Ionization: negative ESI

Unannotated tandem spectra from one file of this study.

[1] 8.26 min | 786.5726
strong (>30%): 786.573

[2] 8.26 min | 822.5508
strong (>30%): 822.551

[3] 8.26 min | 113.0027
strong (>30%): 113.003
medium (5-30%): 112.006

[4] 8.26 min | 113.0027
strong (>30%): 68.995
medium (5-30%): 113.003

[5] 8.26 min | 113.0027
strong (>30%): 68.996
medium (5-30%): 113.003

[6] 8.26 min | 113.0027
strong (>30%): 68.995
medium (5-30%): 69.013 113.003

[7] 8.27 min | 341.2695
strong (>30%): 341.269

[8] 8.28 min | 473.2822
strong (>30%): 473.282

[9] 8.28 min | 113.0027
strong (>30%): 68.995
medium (5-30%): 113.003

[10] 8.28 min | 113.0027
strong (>30%): 68.995
medium (5-30%): 113.003

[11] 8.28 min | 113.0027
strong (>30%): 68.995
medium (5-30%): 113.003

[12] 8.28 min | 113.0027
strong (>30%): 68.995
medium (5-30%): 113.003

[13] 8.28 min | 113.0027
strong (>30%): 68.996
medium (5-30%): 69.013 113.003

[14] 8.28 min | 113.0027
strong (>30%): 68.995
medium (5-30%): 113.003

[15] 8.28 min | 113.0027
strong (>30%): 68.996
medium (5-30%): 69.013 113.003

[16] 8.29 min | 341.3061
strong (>30%): 341.306

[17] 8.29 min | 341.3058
strong (>30%): 341.306
medium (5-30%): 295.301

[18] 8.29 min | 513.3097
strong (>30%): 513.310

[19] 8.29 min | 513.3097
strong (>30%): 513.310
medium (5-30%): 96.960

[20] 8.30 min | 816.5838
strong (>30%): 816.584

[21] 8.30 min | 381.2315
strong (>30%): 381.232

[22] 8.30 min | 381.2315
strong (>30%): 381.232
medium (5-30%): 96.960

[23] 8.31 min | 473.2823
strong (>30%): 267.116 473.282

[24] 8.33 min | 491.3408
strong (>30%): 491.341

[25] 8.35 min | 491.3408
strong (>30%): 96.960 491.342

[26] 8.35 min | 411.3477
strong (>30%): 411.348
medium (5-30%): 72.993

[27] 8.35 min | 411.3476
strong (>30%): 411.348
medium (5-30%): 72.993

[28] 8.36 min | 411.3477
strong (>30%): 411.348

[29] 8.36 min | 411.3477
strong (>30%): 411.348
medium (5-30%): 72.993

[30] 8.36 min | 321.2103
strong (>30%): 321.210

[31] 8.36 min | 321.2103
strong (>30%): 321.211
medium (5-30%): 96.960

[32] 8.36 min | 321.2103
strong (>30%): 321.211
medium (5-30%): 96.960

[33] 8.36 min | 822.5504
strong (>30%): 822.551

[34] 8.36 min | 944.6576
strong (>30%): 944.658

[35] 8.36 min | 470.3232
strong (>30%): 470.323

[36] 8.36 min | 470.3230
strong (>30%): 470.323
medium (5-30%): 130.087

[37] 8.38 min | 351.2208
strong (>30%): 351.221

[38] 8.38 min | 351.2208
strong (>30%): 351.221
medium (5-30%): 96.960

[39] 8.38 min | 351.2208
strong (>30%): 351.221
medium (5-30%): 96.960

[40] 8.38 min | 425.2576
strong (>30%): 425.258

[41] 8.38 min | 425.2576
strong (>30%): 425.258
medium (5-30%): 96.960

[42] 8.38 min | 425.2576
strong (>30%): 425.258
medium (5-30%): 96.960

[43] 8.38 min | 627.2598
strong (>30%): 627.260

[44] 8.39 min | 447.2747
strong (>30%): 447.275

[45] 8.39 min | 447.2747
strong (>30%): 447.275
medium (5-30%): 329.285 347.295 357.280

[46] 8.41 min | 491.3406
strong (>30%): 96.960 491.342

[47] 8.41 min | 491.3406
strong (>30%): 96.960 491.342

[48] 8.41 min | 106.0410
strong (>30%): 106.041

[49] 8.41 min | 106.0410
strong (>30%): 106.041
medium (5-30%): 65.014

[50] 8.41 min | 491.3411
strong (>30%): 96.960 491.343

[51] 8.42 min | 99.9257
strong (>30%): 99.926

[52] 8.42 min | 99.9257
strong (>30%): 99.926

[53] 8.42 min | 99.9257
strong (>30%): 99.926

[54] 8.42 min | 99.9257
strong (>30%): 99.926

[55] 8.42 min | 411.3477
strong (>30%): 411.348
medium (5-30%): 72.993

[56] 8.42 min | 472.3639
strong (>30%): 399.348
medium (5-30%): 400.351
weak (<5%): 401.354

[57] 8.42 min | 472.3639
strong (>30%): 399.349

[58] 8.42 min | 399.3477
strong (>30%): 399.348
medium (5-30%): 72.993

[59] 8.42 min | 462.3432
strong (>30%): 462.343

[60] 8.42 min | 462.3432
strong (>30%): 61.988 399.348

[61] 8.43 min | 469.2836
strong (>30%): 469.284
medium (5-30%): 96.960

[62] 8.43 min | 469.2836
strong (>30%): 469.285
medium (5-30%): 96.960

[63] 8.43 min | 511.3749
strong (>30%): 399.348
medium (5-30%): 72.993

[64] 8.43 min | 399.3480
strong (>30%): 399.348
medium (5-30%): 72.993

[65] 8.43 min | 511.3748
strong (>30%): 399.348
medium (5-30%): 72.993

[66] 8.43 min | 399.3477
strong (>30%): 399.348
medium (5-30%): 72.993

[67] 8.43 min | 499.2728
strong (>30%): 115.921
medium (5-30%): 499.273
weak (<5%): 99.926 116.929 455.284

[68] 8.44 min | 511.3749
strong (>30%): 72.993 399.348
medium (5-30%): 99.926 115.921

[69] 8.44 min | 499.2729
strong (>30%): 115.921
weak (<5%): 99.926 116.929

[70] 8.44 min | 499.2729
strong (>30%): 115.921
weak (<5%): 99.926

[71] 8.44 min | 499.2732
strong (>30%): 115.921
weak (<5%): 116.929 455.284

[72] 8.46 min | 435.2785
strong (>30%): 399.348
medium (5-30%): 99.926 115.921 116.929 144.923 400.351
weak (<5%): 100.934 116.921 401.354

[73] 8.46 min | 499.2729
strong (>30%): 399.348
medium (5-30%): 400.351 499.273
weak (<5%): 401.354

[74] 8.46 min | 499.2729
strong (>30%): 115.921
medium (5-30%): 499.271
weak (<5%): 116.929 455.284

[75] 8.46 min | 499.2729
strong (>30%): 115.921
medium (5-30%): 499.270
weak (<5%): 116.929 437.274 455.285

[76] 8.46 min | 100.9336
strong (>30%): 100.933
medium (5-30%): 98.939

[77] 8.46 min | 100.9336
strong (>30%): 99.926
medium (5-30%): 100.926 100.934
weak (<5%): 100.967

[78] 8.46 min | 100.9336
strong (>30%): 99.926 100.926
medium (5-30%): 100.934
weak (<5%): 100.968

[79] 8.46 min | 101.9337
strong (>30%): 100.926 101.924
medium (5-30%): 101.930

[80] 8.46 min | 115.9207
strong (>30%): 115.921
weak (<5%): 113.926

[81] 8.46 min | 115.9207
strong (>30%): 115.921
medium (5-30%): 99.926

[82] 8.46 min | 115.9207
strong (>30%): 115.921
medium (5-30%): 99.926

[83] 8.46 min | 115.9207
strong (>30%): 115.921
medium (5-30%): 99.926

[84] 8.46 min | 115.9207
strong (>30%): 115.921
medium (5-30%): 99.926

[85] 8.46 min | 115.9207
strong (>30%): 115.921
medium (5-30%): 99.926

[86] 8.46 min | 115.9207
strong (>30%): 115.921
medium (5-30%): 99.926

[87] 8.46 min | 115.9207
strong (>30%): 115.921
medium (5-30%): 99.926

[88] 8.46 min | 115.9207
strong (>30%): 115.921
medium (5-30%): 99.926

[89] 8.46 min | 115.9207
strong (>30%): 115.921
medium (5-30%): 99.926

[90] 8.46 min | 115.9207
strong (>30%): 115.921
medium (5-30%): 99.926

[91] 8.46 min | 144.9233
strong (>30%): 144.923
medium (5-30%): 142.929

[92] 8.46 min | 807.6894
strong (>30%): 807.690
medium (5-30%): 806.693

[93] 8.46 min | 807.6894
strong (>30%): 807.692
medium (5-30%): 101.005
weak (<5%): 100.009 337.348 425.345 483.352

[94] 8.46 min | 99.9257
strong (>30%): 99.926
weak (<5%): 97.931

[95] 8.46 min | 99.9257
strong (>30%): 99.926

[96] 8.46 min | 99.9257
strong (>30%): 99.926

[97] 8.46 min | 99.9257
strong (>30%): 99.926

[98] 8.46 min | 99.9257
strong (>30%): 99.926

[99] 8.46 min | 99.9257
strong (>30%): 99.926

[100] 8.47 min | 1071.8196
strong (>30%): 1071.820
